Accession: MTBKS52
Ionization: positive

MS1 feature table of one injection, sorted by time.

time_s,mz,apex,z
82,139.004,4.9e1,-
82,230.989,3.0e1,-
82,128.953,2.1e1,-
82,589.015,1.2e1,-
83,113.968,2.2e1,-
83,141.958,2.8e1,-
85,165.052,4.3e1,-
85,262.992,2.6e1,-
86,104.057,4.3e1,-
86,128.954,1.5e1,-
86,127.043,1.1e1,-
87,113.972,1.9e1,-
87,189.036,1.7e1,-
87,365.082,1.2e1,-
88,187.022,2.1e1,-
88,335.945,1.4e1,-
88,118.090,2.8e1,-
88,143.955,1.2e1,-
89,450.949,6.8e1,-
89,461.947,6.5e1,-
89,431.004,3.3e1,-
89,123.007,2.3e1,-
89,189.031,1.7e1,-
90,244.982,3.4e1,-
90,148.060,3.4e1,-
90,123.047,4.7e1,-
90,247.120,4.3e1,-
91,440.952,6.0e1,-
91,175.020,4.2e1,-
91,187.106,2.5e1,-
91,682.857,1.8e1,-
91,147.076,1.3e1,-
91,683.864,1.3e1,-
91,111.009,6.7e1,-
91,157.013,6.6e1,-
91,215.009,6.4e1,-
91,230.981,5.9e1,-
91,165.055,5.9e1,-
91,147.032,5.0e1,-
91,406.119,2.9e1,-
91,186.077,1.4e1,-
91,431.921,1.3e1,-
92,215.013,6.7e1,-
92,673.120,5.6e1,-
92,130.049,4.6e1,-
92,287.963,3.1e1,-
92,544.096,3.1e1,-
92,568.090,2.7e1,-
92,201.954,2.4e1,-
92,175.107,1.8e1,-
92,116.069,1.5e1,-
92,133.059,1.3e1,-
92,338.073,5.9e1,-
92,364.025,1.9e1,-
94,348.055,2.8e1,-
94,113.966,2.4e1,-
95,346.102,1.7e1,-
96,158.958,3.2e1,-
97,228.961,3.4e1,-
97,148.055,1.5e1,-
98,169.013,1.2e1,-
99,201.951,1.1e1,-
100,143.959,1.6e1,-
101,128.955,2.9e1,-
102,129.021,1.2e1,-
102,124.054,1.9e1,-
102,136.075,1.6e1,-
103,184.996,1.1e1,-
104,166.056,2.3e1,-
105,322.064,3.1e1,-
105,292.121,1.6e1,-
105,104.111,1.6e1,-
106,141.960,5.8e1,-
106,117.937,1.6e1,-
106,145.936,1.3e1,-
107,348.049,1.9e1,-
107,114.973,1.1e1,-
108,385.065,2.6e1,-
109,130.051,6.5e1,-
109,158.963,4.9e1,-
109,697.032,1.6e1,-
109,516.086,1.3e1,-
109,645.126,3.0e1,-
109,128.957,2.5e1,-
109,290.554,1.1e1,-
110,169.012,2.3e1,-
110,158.001,2.3e1,-
111,205.034,1.7e1,-
112,137.076,2.3e1,-
112,119.054,4.2e1,-
113,269.147,6.9e1,-
113,166.059,6.2e1,-
113,219.125,3.7e1,-
113,261.014,3.2e1,-
113,409.058,1.9e1,-
113,241.149,6.3e1,-
113,407.980,4.7e1,-
113,666.024,3.6e1,-
113,615.107,2.4e1,-
114,152.056,5.0e1,-
